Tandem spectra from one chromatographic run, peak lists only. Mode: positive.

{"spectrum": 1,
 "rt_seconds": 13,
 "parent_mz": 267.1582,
 "masses": [108.962, 126.972, 138.972, 140.969, 144.983, 154.967, 155.968, 162.993, 164.990, 172.978, 182.962, 183.963, 184.961, 190.987, 191.990, 192.986, 200.973, 201.973, 202.970, 218.983, 219.984, 220.981],
 "heights": [19, 13, 29, 12, 18, 31, 11, 42, 12, 23, 53, 18, 24, 39, 14, 15, 51, 17, 25, 100, 27, 41]}

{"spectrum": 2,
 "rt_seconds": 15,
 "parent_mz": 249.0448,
 "masses": [82.998, 101.009, 102.010, 104.108, 113.009, 119.018, 121.017, 125.006, 129.002, 130.005, 131.018, 143.018, 144.020, 145.015, 147.013, 152.998, 155.018, 159.012, 161.030, 171.013, 173.029, 189.024],
 "heights": [17, 56, 14, 40, 47, 50, 13, 11, 100, 17, 50, 65, 12, 13, 63, 13, 83, 11, 38, 14, 45, 14]}

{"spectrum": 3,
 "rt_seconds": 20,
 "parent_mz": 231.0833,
 "masses": [70.066, 79.023, 81.034, 96.078, 100.075, 100.968, 110.073, 110.976, 114.055, 114.968, 116.070, 116.966, 126.089, 128.950, 134.976, 137.021, 142.086, 143.088, 149.077, 184.107, 229.154, 231.083],
 "heights": [15, 5, 6, 9, 11, 6, 5, 5, 7, 5, 9, 8, 5, 6, 7, 5, 100, 10, 5, 9, 60, 14]}

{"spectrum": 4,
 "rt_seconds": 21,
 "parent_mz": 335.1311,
 "masses": [84.046, 98.975, 110.976, 116.986, 129.052, 130.050, 136.061, 137.066, 140.985, 152.984, 158.996, 161.010, 170.994, 177.005, 182.996, 201.009, 219.013, 237.027, 243.080, 247.047, 265.060, 335.130],
 "heights": [8, 8, 5, 3, 5, 15, 4, 3, 4, 4, 4, 3, 5, 7, 4, 7, 5, 5, 7, 8, 11, 100]}

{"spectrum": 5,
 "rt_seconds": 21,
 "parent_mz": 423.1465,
 "masses": [134.997, 141.053, 161.029, 167.070, 182.036, 205.068, 212.053, 213.071, 215.087, 217.067, 218.064, 219.017, 228.076, 231.084, 243.081, 247.046, 265.058, 283.066, 363.125, 405.137, 421.129, 423.147],
 "heights": [6, 6, 6, 21, 6, 9, 14, 18, 15, 32, 5, 7, 6, 19, 8, 8, 17, 6, 6, 9, 6, 100]}

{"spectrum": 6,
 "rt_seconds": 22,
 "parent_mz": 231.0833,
 "masses": [70.066, 71.049, 96.081, 98.975, 100.074, 110.971, 111.048, 114.053, 114.090, 116.070, 124.075, 132.113, 139.085, 142.086, 143.088, 155.076, 156.979, 170.079, 171.061, 191.024, 229.154, 231.082],
 "heights": [26, 6, 8, 15, 7, 6, 5, 15, 7, 5, 12, 7, 5, 100, 14, 5, 5, 7, 4, 5, 74, 17]}

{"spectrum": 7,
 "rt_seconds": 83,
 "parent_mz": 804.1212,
 "masses": [165.085, 181.083, 182.084, 183.099, 184.103, 644.013],
 "heights": [4, 59, 7, 100, 12, 10]}

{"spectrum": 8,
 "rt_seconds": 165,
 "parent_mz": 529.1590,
 "masses": [303.090, 304.097, 308.131, 321.100, 322.107, 339.110, 340.114, 341.117, 345.107, 363.109, 364.115, 381.125, 467.179, 483.152, 484.160, 485.153, 489.171, 501.162],
 "heights": [29, 9, 4, 35, 5, 56, 17, 5, 6, 34, 5, 8, 5, 100, 13, 8, 5, 6]}

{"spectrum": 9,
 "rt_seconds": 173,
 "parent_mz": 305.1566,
 "masses": [122.036, 123.043, 137.060, 138.062, 147.045, 151.040, 181.060, 213.089, 241.089, 305.157],
 "heights": [2, 3, 38, 3, 1, 4, 3, 1, 2, 100]}

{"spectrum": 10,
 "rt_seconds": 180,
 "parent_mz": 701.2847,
 "masses": [644.013, 701.283],
 "heights": [4, 100]}

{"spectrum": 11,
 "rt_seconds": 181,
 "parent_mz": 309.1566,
 "masses": [129.026, 132.039, 146.036, 151.039, 153.053, 164.043, 167.079, 169.049, 170.071, 173.053, 181.049, 182.054, 183.073, 225.075, 226.077, 231.064, 232.067, 260.068, 275.090, 276.095, 280.128, 307.116],
 "heights": [30, 5, 10, 38, 5, 6, 5, 11, 7, 29, 80, 12, 6, 90, 16, 29, 10, 15, 100, 13, 7, 11]}

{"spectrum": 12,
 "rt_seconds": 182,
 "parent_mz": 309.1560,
 "masses": [129.025, 146.036, 151.040, 153.052, 164.048, 168.048, 169.049, 173.052, 181.049, 182.047, 189.052, 192.039, 203.034, 203.077, 225.075, 231.063, 242.058, 260.067, 275.090, 276.091, 292.059, 307.115],
 "heights": [42, 7, 22, 8, 6, 7, 7, 40, 79, 6, 5, 5, 5, 5, 88, 39, 7, 19, 100, 14, 5, 7]}

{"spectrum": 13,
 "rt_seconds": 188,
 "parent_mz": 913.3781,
 "masses": [85.029, 97.029, 113.060, 127.038, 143.069, 144.073, 145.048, 155.071, 167.070, 173.080, 185.079, 186.085, 203.091, 204.094, 221.101, 279.142, 325.114, 383.156, 397.148, 441.195, 501.156, 502.156],
 "heights": [7, 20, 7, 6, 100, 6, 10, 7, 5, 8, 32, 4, 57, 8, 44, 12, 5, 13, 4, 6, 11, 5]}

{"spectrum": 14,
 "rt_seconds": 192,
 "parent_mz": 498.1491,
 "masses": [133.049, 153.054, 154.061, 170.055, 185.080, 186.084, 193.046, 194.057, 197.081, 206.056, 209.081, 219.017, 227.089, 259.065, 268.069, 283.150, 317.082, 369.114, 403.087, 411.127, 427.090, 471.109],
 "heights": [7, 27, 8, 6, 100, 9, 5, 6, 7, 5, 5, 5, 8, 7, 5, 5, 20, 5, 5, 6, 5, 9]}

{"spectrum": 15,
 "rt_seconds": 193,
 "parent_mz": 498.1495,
 "masses": [133.063, 177.053, 185.082, 206.057, 221.043, 223.097, 237.107, 257.077, 275.083, 283.149, 301.073, 313.090, 317.084, 441.174, 442.174, 483.249],
 "heights": [17, 22, 73, 19, 16, 16, 17, 15, 16, 17, 23, 23, 22, 100, 20, 15]}

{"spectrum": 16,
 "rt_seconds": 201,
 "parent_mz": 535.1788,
 "masses": [147.045, 151.039, 167.070, 181.086, 217.084, 231.104, 232.105, 249.112, 263.113, 277.103, 279.118, 281.137, 283.113, 283.148, 284.116, 303.088, 389.112, 407.135, 520.145, 533.169, 533.218, 535.181],
 "heights": [6, 6, 9, 4, 8, 12, 5, 5, 4, 16, 23, 20, 35, 17, 4, 6, 5, 5, 6, 8, 6, 100]}

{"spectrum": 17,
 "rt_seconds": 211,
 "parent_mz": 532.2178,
 "masses": [143.033, 231.063, 265.083, 275.058, 275.091, 276.094, 293.081, 297.109, 325.106, 339.111, 342.108, 473.144, 474.147, 475.152, 532.219],
 "heights": [3, 3, 6, 2, 12, 2, 3, 4, 5, 2, 5, 100, 27, 6, 9]}

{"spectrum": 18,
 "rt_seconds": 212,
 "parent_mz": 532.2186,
 "masses": [231.065, 237.092, 265.086, 275.091, 276.096, 293.079, 297.114, 319.082, 325.105, 342.109, 357.132, 473.145, 474.148, 475.145, 532.219],
 "heights": [4, 2, 4, 16, 3, 3, 5, 3, 9, 5, 3, 100, 22, 7, 10]}

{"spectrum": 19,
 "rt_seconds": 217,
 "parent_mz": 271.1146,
 "masses": [79.054, 83.086, 93.070, 97.101, 110.073, 125.097, 135.079, 141.088, 149.097, 153.088, 165.069, 169.017, 197.056, 211.005, 215.128, 216.133, 221.052, 229.016, 231.056, 232.060, 233.055, 247.023],
 "heights": [5, 11, 5, 10, 4, 8, 7, 6, 4, 4, 5, 7, 4, 15, 100, 4, 4, 14, 8, 4, 4, 11]}

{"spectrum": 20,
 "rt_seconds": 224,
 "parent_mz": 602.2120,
 "masses": [167.069, 187.076, 219.100, 249.112, 250.115, 251.123, 320.099, 397.125, 415.139, 443.166, 459.133, 477.142, 495.154, 521.183, 521.686, 590.198, 602.210],
 "heights": [4, 3, 4, 100, 14, 2, 3, 7, 3, 3, 6, 4, 7, 4, 3, 8, 3]}

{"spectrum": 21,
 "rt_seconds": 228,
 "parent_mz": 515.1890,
 "masses": [158.997, 181.048, 185.041, 211.074, 221.064, 266.080, 267.090, 267.158, 268.161, 277.123, 291.120, 351.091, 365.106, 366.112, 369.102, 387.105, 451.166, 512.194, 512.681, 513.169, 513.208, 515.189],
 "heights": [1, 2, 1, 1, 1, 3, 1, 2, 2, 1, 1, 1, 3, 1, 1, 1, 1, 1, 1, 3, 2, 100]}

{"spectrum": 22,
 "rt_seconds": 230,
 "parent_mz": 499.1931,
 "masses": [137.060, 153.057, 167.070, 181.051, 191.071, 203.051, 211.074, 258.082, 259.086, 265.068, 293.079, 297.145, 313.145, 319.133, 323.133, 335.129, 341.134, 449.225, 497.180, 497.231, 497.268, 499.194],
 "heights": [1, 1, 1, 1, 1, 1, 1, 3, 1, 1, 1, 1, 1, 1, 1, 2, 2, 1, 12, 3, 3, 100]}

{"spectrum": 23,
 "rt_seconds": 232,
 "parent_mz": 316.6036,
 "masses": [98.976, 110.976, 116.985, 128.985, 129.069, 149.059, 151.038, 159.079, 161.058, 167.069, 170.996, 177.993, 181.048, 187.075, 189.088, 196.005, 204.075, 214.013, 219.104, 231.100, 237.088, 249.112],
 "heights": [67, 49, 16, 21, 18, 20, 23, 39, 15, 74, 26, 16, 49, 42, 15, 22, 20, 20, 27, 17, 15, 100]}

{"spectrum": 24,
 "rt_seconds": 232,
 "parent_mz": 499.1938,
 "masses": [105.070, 140.047, 140.068, 161.055, 173.094, 181.021, 181.048, 182.052, 195.064, 219.019, 237.113, 249.113, 283.156, 291.042, 304.086, 325.087, 335.128, 481.201, 497.178, 497.237, 497.271, 499.194],
 "heights": [4, 4, 6, 5, 4, 5, 100, 9, 6, 4, 4, 8, 5, 5, 9, 9, 12, 4, 33, 20, 25, 94]}

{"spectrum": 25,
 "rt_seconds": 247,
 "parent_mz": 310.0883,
 "masses": [97.029, 110.976, 125.096, 127.006, 128.986, 133.064, 145.019, 153.025, 159.081, 161.060, 163.109, 167.070, 173.065, 181.048, 209.011, 209.046, 227.060, 245.071, 263.080, 291.157, 293.069, 308.155],
 "heights": [21, 35, 16, 19, 15, 16, 17, 16, 15, 26, 19, 97, 20, 41, 32, 53, 100, 90, 57, 20, 20, 76]}

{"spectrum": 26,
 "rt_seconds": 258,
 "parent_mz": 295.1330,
 "masses": [98.975, 110.974, 125.059, 153.053, 160.991, 179.001, 181.049, 182.052, 191.082, 194.073, 197.011, 199.076, 201.006, 205.055, 209.097, 211.075, 215.023, 219.018, 219.081, 221.048, 237.090, 238.091],
 "heights": [10, 8, 7, 9, 38, 34, 100, 14, 10, 7, 31, 12, 13, 6, 8, 34, 25, 9, 24, 7, 40, 8]}

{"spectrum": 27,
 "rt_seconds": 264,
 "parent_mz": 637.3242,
 "masses": [271.143, 343.166, 344.173, 345.177, 346.180, 468.250, 469.258, 470.262, 512.239, 513.243, 633.842, 634.343, 637.324],
 "heights": [2, 37, 100, 23, 3, 3, 21, 7, 14, 4, 4, 2, 48]}

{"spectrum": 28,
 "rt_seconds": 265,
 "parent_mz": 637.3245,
 "masses": [271.144, 343.166, 344.173, 345.176, 346.179, 468.249, 469.258, 470.263, 512.240, 513.240, 634.343, 637.325],
 "heights": [3, 39, 100, 23, 3, 2, 17, 6, 12, 3, 2, 38]}

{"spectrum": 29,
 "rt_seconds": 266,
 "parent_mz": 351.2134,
 "masses": [95.088, 109.065, 148.076, 149.097, 164.070, 166.086, 167.066, 176.072, 194.080, 207.131, 224.091, 231.149, 235.096, 251.125, 277.101, 289.231, 293.170, 317.221, 333.206, 335.233, 349.163, 351.214],
 "heights": [2, 2, 3, 2, 2, 4, 3, 2, 2, 2, 2, 5, 16, 3, 2, 2, 2, 2, 10, 5, 15, 100]}

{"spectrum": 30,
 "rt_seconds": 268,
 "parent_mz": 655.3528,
 "masses": [89.061, 133.087, 155.072, 181.049, 205.047, 289.154, 311.078, 335.179, 343.162, 344.182, 351.176, 351.219, 367.207, 427.137, 456.244, 459.164, 468.251, 652.341, 652.847, 653.217, 653.338, 655.353],
 "heights": [4, 6, 3, 5, 29, 3, 3, 4, 5, 3, 3, 3, 4, 5, 3, 8, 3, 13, 10, 8, 9, 100]}

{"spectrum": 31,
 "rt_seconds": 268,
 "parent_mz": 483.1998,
 "masses": [97.030, 121.064, 139.077, 153.057, 156.077, 181.051, 185.044, 185.080, 237.030, 297.116, 307.152, 321.146, 337.107, 355.123, 359.199, 438.296, 463.220, 465.248, 480.264, 481.246, 481.273, 483.199],
 "heights": [1, 3, 4, 1, 3, 2, 2, 2, 1, 2, 2, 2, 2, 2, 3, 2, 2, 3, 3, 13, 15, 100]}

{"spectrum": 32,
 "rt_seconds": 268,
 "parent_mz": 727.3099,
 "masses": [151.039, 180.102, 181.046, 205.088, 207.063, 279.090, 293.187, 303.085, 304.091, 305.098, 305.183, 311.081, 335.181, 351.177, 351.211, 367.209, 383.226, 419.209, 483.197, 537.299, 725.336, 725.379],
 "heights": [19, 9, 10, 5, 4, 6, 7, 100, 30, 7, 4, 11, 7, 8, 8, 10, 5, 6, 6, 9, 7, 6]}

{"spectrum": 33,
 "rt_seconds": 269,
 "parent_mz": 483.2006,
 "masses": [110.072, 140.068, 156.074, 165.090, 176.085, 181.051, 223.093, 249.108, 251.127, 281.119, 307.132, 359.192, 423.203, 423.236, 438.292, 463.238, 465.243, 480.226, 480.268, 481.247, 481.273, 483.202],
 "heights": [14, 9, 8, 5, 5, 7, 5, 4, 4, 7, 6, 8, 4, 5, 4, 4, 6, 5, 9, 30, 30, 100]}

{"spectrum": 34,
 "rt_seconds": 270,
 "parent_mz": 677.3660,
 "masses": [89.059, 133.085, 137.060, 177.115, 235.094, 293.130, 335.188, 351.181, 351.217, 352.217, 363.185, 365.198, 367.208, 407.203, 481.264, 525.293, 645.214, 674.353, 674.864, 675.220, 675.360, 677.363],
 "heights": [7, 10, 7, 4, 6, 3, 13, 11, 19, 4, 5, 8, 10, 3, 4, 4, 5, 10, 9, 6, 5, 100]}

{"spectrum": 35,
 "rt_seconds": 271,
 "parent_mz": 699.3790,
 "masses": [89.060, 133.086, 168.104, 181.050, 181.085, 199.063, 321.180, 323.147, 335.188, 343.166, 351.174, 376.190, 381.191, 393.213, 399.108, 437.247, 696.374, 696.863, 697.247, 697.340, 697.384, 699.378],
 "heights": [3, 2, 2, 7, 2, 2, 3, 4, 2, 4, 2, 3, 3, 2, 2, 2, 9, 5, 4, 5, 6, 100]}

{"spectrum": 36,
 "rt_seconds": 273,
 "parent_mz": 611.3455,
 "masses": [167.070, 180.102, 194.081, 289.154, 301.155, 302.156, 329.149, 343.166, 344.173, 345.177, 450.238, 468.250, 469.255, 470.260, 486.262, 593.335, 594.337, 595.340, 609.217, 609.327, 611.343],
 "heights": [6, 3, 4, 3, 12, 2, 8, 15, 37, 11, 2, 100, 36, 6, 4, 69, 27, 5, 3, 6, 15]}

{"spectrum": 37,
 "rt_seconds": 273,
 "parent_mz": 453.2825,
 "masses": [135.079, 140.067, 145.102, 181.052, 193.082, 235.095, 249.142, 293.129, 335.143, 359.124, 377.139, 393.225, 433.218, 433.262, 435.233, 435.273, 436.276, 450.216, 450.253, 451.232, 451.266, 453.282],
 "heights": [2, 1, 2, 1, 1, 1, 1, 2, 2, 2, 1, 2, 4, 4, 2, 3, 2, 3, 4, 34, 48, 100]}

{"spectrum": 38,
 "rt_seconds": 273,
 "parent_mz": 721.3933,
 "masses": [89.060, 137.060, 181.050, 182.052, 189.089, 303.088, 323.146, 349.178, 375.193, 393.214, 421.210, 437.234, 472.211, 473.218, 479.173, 569.306, 597.287, 598.322, 718.384, 718.889, 719.372, 721.390],
 "heights": [3, 2, 11, 2, 2, 6, 5, 2, 3, 2, 2, 2, 4, 4, 2, 2, 3, 2, 7, 7, 3, 100]}

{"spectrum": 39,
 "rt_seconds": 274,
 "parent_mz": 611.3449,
 "masses": [167.070, 180.103, 181.050, 194.080, 267.122, 289.155, 301.155, 329.150, 330.158, 343.166, 344.174, 345.175, 468.250, 469.253, 470.257, 486.260, 593.334, 594.337, 595.337, 609.215, 609.331, 611.344],
 "heights": [4, 5, 4, 4, 3, 5, 14, 3, 3, 23, 47, 9, 100, 35, 6, 3, 55, 23, 5, 3, 9, 23]}

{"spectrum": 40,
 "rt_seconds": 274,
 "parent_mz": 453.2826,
 "masses": [110.071, 151.076, 153.092, 184.071, 225.106, 249.108, 251.127, 267.157, 335.146, 336.146, 351.179, 391.173, 393.188, 433.228, 433.255, 435.233, 435.273, 450.216, 450.255, 451.231, 451.267, 453.283],
 "heights": [2, 2, 2, 2, 2, 3, 2, 2, 4, 2, 2, 2, 2, 4, 5, 2, 4, 4, 4, 43, 59, 100]}

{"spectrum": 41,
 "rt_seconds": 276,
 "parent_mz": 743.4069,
 "masses": [89.061, 90.063, 133.086, 137.061, 149.060, 167.066, 177.113, 181.051, 205.047, 302.082, 327.120, 335.184, 341.146, 405.197, 437.244, 696.233, 740.222, 740.401, 741.238, 741.312, 741.403, 743.405],
 "heights": [7, 6, 16, 9, 7, 7, 6, 12, 8, 6, 13, 6, 7, 8, 8, 6, 19, 8, 14, 12, 9, 100]}

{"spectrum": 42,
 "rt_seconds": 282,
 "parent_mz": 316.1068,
 "masses": [85.029, 98.976, 110.975, 124.992, 158.997, 160.055, 165.070, 169.060, 170.996, 178.066, 182.996, 187.069, 197.060, 199.075, 201.007, 211.075, 212.079, 219.016, 225.094, 237.025, 249.027, 250.084],
 "heights": [18, 60, 16, 17, 22, 19, 18, 22, 22, 23, 27, 22, 18, 27, 19, 100, 16, 19, 19, 20, 17, 17]}

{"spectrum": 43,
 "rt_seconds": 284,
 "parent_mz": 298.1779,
 "masses": [83.086, 107.049, 124.075, 126.091, 133.064, 152.070, 166.085, 178.086, 180.101, 197.059, 198.116, 199.075, 211.075, 211.121, 212.080, 212.130, 213.137, 225.138, 271.147, 272.151, 285.160, 286.165],
 "heights": [89, 53, 31, 72, 75, 28, 95, 42, 31, 30, 30, 49, 84, 27, 29, 47, 30, 45, 29, 43, 100, 24]}

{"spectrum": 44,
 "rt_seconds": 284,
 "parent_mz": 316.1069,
 "masses": [83.086, 98.975, 99.044, 105.070, 107.049, 108.052, 121.063, 126.090, 133.065, 134.067, 145.102, 149.060, 206.048, 218.050, 224.063, 232.067, 236.059, 238.085, 242.071, 250.078, 254.070, 311.110],
 "heights": [6, 3, 3, 10, 100, 10, 4, 9, 72, 9, 3, 7, 8, 6, 6, 2, 4, 3, 7, 3, 4, 3]}

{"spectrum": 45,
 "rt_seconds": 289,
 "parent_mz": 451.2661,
 "masses": [123.083, 125.095, 128.072, 161.133, 245.134, 255.206, 273.221, 274.222, 323.175, 333.166, 335.146, 335.182, 404.290, 430.333, 431.336, 433.225, 433.258, 435.266, 448.234, 449.219, 449.252, 451.267],
 "heights": [5, 5, 5, 3, 4, 4, 7, 4, 3, 3, 5, 6, 3, 35, 15, 4, 7, 3, 3, 19, 40, 100]}

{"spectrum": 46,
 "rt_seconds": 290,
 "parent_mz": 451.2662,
 "masses": [97.101, 123.082, 125.097, 128.071, 151.075, 171.102, 227.130, 245.140, 333.168, 335.147, 335.183, 391.203, 393.222, 430.332, 431.240, 431.337, 433.222, 433.258, 435.273, 449.216, 449.251, 451.267],
 "heights": [3, 4, 4, 5, 4, 3, 4, 5, 4, 4, 6, 4, 3, 26, 4, 18, 3, 7, 4, 24, 49, 100]}

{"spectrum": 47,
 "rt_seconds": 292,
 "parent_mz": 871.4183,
 "masses": [167.071, 209.079, 275.175, 305.070, 306.075, 417.165, 430.333, 468.250, 483.213, 559.291, 575.282, 579.242, 593.338, 594.336, 684.380, 685.378, 700.370, 748.337, 749.338, 750.350, 869.465, 871.421],
 "heights": [6, 5, 8, 28, 5, 5, 7, 6, 6, 6, 7, 8, 12, 7, 33, 20, 9, 33, 18, 11, 5, 100]}

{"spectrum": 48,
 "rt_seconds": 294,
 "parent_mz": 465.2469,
 "masses": [109.067, 121.102, 125.097, 149.097, 151.077, 161.133, 165.052, 181.084, 209.112, 223.094, 251.124, 265.139, 349.198, 359.217, 444.313, 445.220, 447.236, 449.248, 462.220, 463.230, 463.267, 465.246],
 "heights": [10, 12, 9, 9, 10, 14, 9, 8, 9, 10, 13, 8, 9, 11, 18, 15, 10, 11, 8, 74, 85, 100]}

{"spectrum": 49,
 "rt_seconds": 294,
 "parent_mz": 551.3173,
 "masses": [137.060, 140.068, 149.058, 163.068, 181.051, 249.110, 251.128, 265.141, 309.166, 335.183, 391.215, 493.276, 531.263, 531.298, 533.308, 535.270, 535.321, 548.295, 548.358, 549.304, 549.381, 551.317],
 "heights": [4, 4, 4, 5, 6, 5, 6, 5, 7, 9, 4, 9, 5, 5, 8, 4, 6, 8, 7, 72, 13, 100]}

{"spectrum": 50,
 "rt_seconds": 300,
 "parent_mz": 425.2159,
 "masses": [109.100, 123.041, 125.096, 137.057, 137.098, 147.087, 147.117, 167.070, 171.116, 190.093, 191.107, 207.138, 209.081, 211.098, 265.099, 301.191, 351.216, 422.227, 422.259, 423.202, 423.234, 425.216],
 "heights": [6, 7, 7, 8, 4, 5, 4, 6, 4, 4, 4, 4, 5, 4, 5, 14, 11, 6, 10, 28, 39, 100]}

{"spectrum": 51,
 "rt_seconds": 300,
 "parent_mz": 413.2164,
 "masses": [93.069, 95.086, 99.042, 109.066, 109.102, 110.070, 135.082, 139.076, 153.090, 159.116, 165.093, 167.071, 175.112, 193.122, 203.129, 206.122, 207.102, 257.157, 411.192, 411.235, 411.271, 413.215],
 "heights": [10, 8, 12, 7, 8, 7, 9, 8, 7, 8, 7, 8, 7, 7, 8, 7, 10, 7, 11, 25, 13, 100]}

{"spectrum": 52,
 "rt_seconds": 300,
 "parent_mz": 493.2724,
 "masses": [93.072, 97.065, 97.103, 121.100, 125.095, 131.086, 149.096, 153.091, 165.094, 167.107, 171.101, 189.113, 195.099, 227.127, 245.139, 305.157, 335.186, 473.259, 475.259, 490.257, 491.263, 493.279],
 "heights": [5, 5, 7, 11, 13, 5, 6, 10, 6, 12, 16, 8, 6, 22, 18, 7, 5, 7, 15, 9, 100, 87]}

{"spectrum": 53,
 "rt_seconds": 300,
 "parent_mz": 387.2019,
 "masses": [83.087, 95.085, 97.101, 107.049, 111.080, 117.069, 120.080, 121.061, 123.078, 125.062, 125.095, 137.059, 165.090, 171.101, 198.103, 213.123, 214.100, 227.128, 231.128, 245.136, 373.214, 385.158],
 "heights": [43, 29, 56, 39, 32, 31, 24, 33, 37, 30, 100, 44, 30, 44, 85, 37, 58, 34, 36, 25, 26, 50]}

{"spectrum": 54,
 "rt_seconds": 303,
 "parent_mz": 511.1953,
 "masses": [153.092, 155.108, 161.060, 165.091, 185.042, 260.196, 267.160, 293.178, 309.147, 333.110, 334.117, 335.187, 349.146, 437.246, 451.261, 491.250, 493.201, 493.243, 496.176, 508.293, 509.303, 511.195],
 "heights": [3, 3, 2, 3, 4, 2, 2, 2, 2, 5, 3, 2, 4, 2, 4, 2, 2, 2, 4, 6, 22, 100]}

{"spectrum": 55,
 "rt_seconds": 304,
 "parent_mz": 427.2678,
 "masses": [111.083, 112.076, 124.112, 128.069, 133.100, 135.080, 139.035, 141.092, 151.074, 157.101, 159.119, 167.108, 175.112, 191.107, 209.115, 273.221, 351.207, 414.339, 424.244, 424.276, 425.250, 427.267],
 "heights": [2, 3, 2, 2, 2, 3, 2, 2, 2, 3, 2, 2, 2, 3, 2, 2, 2, 8, 3, 2, 18, 100]}

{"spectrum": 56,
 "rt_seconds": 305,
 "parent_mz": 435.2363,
 "masses": [95.088, 107.084, 112.076, 113.080, 124.112, 145.100, 161.133, 165.128, 255.210, 273.225, 278.145, 335.177, 414.338, 415.342, 416.344, 417.233, 417.261, 419.242, 419.276, 433.222, 433.257, 435.238],
 "heights": [2, 3, 17, 4, 3, 3, 6, 2, 3, 5, 2, 3, 100, 45, 4, 3, 4, 3, 6, 31, 26, 76]}

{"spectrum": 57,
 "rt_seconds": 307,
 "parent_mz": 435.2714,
 "masses": [95.085, 112.075, 123.042, 123.078, 133.105, 140.106, 162.127, 273.225, 276.149, 319.153, 321.168, 335.180, 377.190, 414.338, 415.346, 417.259, 419.278, 432.348, 433.221, 433.256, 433.351, 435.273],
 "heights": [3, 5, 2, 2, 2, 2, 5, 2, 2, 3, 3, 2, 3, 20, 6, 7, 2, 14, 25, 29, 5, 100]}

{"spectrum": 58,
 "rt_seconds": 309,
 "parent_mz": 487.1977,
 "masses": [107.049, 133.065, 137.060, 153.053, 161.096, 171.101, 177.055, 178.063, 179.068, 185.095, 191.072, 193.087, 231.101, 241.104, 261.110, 271.100, 297.135, 325.144, 326.147, 423.237, 439.232, 485.237],
 "heights": [17, 26, 11, 15, 7, 7, 28, 31, 9, 14, 14, 7, 8, 15, 7, 8, 9, 100, 36, 10, 7, 72]}

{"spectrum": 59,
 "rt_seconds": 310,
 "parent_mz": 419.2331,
 "masses": [83.087, 97.101, 107.086, 125.097, 139.073, 140.080, 157.086, 167.071, 171.101, 175.098, 181.049, 189.110, 213.113, 227.129, 228.129, 231.123, 245.138, 246.141, 401.220, 403.209, 417.192, 417.225],
 "heights": [28, 53, 20, 86, 13, 14, 96, 48, 68, 22, 16, 26, 76, 100, 13, 88, 90, 22, 20, 20, 31, 71]}

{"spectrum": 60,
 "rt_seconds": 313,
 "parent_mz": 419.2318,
 "masses": [83.086, 97.102, 111.080, 125.096, 139.076, 153.092, 157.087, 167.069, 171.101, 175.095, 189.111, 213.112, 214.116, 227.128, 228.131, 231.122, 245.139, 246.141, 383.208, 401.220, 402.219, 417.227],
 "heights": [22, 23, 23, 65, 12, 10, 49, 8, 31, 13, 25, 100, 17, 94, 10, 32, 38, 8, 17, 23, 8, 20]}

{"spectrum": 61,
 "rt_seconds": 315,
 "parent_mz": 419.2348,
 "masses": [81.070, 97.102, 125.094, 137.062, 157.088, 159.112, 167.069, 171.101, 181.051, 193.120, 213.114, 227.130, 235.095, 245.138, 279.125, 335.179, 370.203, 388.210, 401.221, 417.189, 417.224, 419.240],
 "heights": [3, 3, 4, 3, 3, 3, 5, 5, 3, 3, 6, 8, 4, 4, 3, 3, 4, 3, 4, 6, 19, 100]}

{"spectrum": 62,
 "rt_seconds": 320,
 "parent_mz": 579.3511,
 "masses": [140.066, 166.097, 183.101, 279.156, 293.168, 329.183, 379.204, 421.252, 422.244, 423.247, 439.270, 461.254, 463.271, 464.271, 465.282, 519.296, 521.310, 523.322, 559.323, 576.328, 577.335, 579.354],
 "heights": [3, 3, 3, 4, 3, 4, 5, 6, 6, 5, 3, 3, 10, 3, 9, 3, 9, 5, 4, 13, 73, 100]}

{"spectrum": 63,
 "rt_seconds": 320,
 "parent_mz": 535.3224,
 "masses": [125.097, 133.102, 167.070, 207.101, 251.128, 265.145, 319.152, 355.118, 377.193, 379.209, 393.192, 417.228, 419.240, 475.279, 477.285, 517.271, 517.313, 519.341, 532.291, 532.332, 533.308, 535.324],
 "heights": [3, 3, 3, 4, 6, 3, 3, 3, 5, 3, 5, 4, 13, 4, 5, 3, 6, 4, 4, 4, 49, 100]}

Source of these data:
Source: Homo sapiens
MS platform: maXis
Study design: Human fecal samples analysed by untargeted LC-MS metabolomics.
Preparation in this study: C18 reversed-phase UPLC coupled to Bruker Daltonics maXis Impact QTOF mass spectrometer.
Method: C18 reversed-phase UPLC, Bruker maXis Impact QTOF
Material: feces
Title: ONR - Human- QTOF
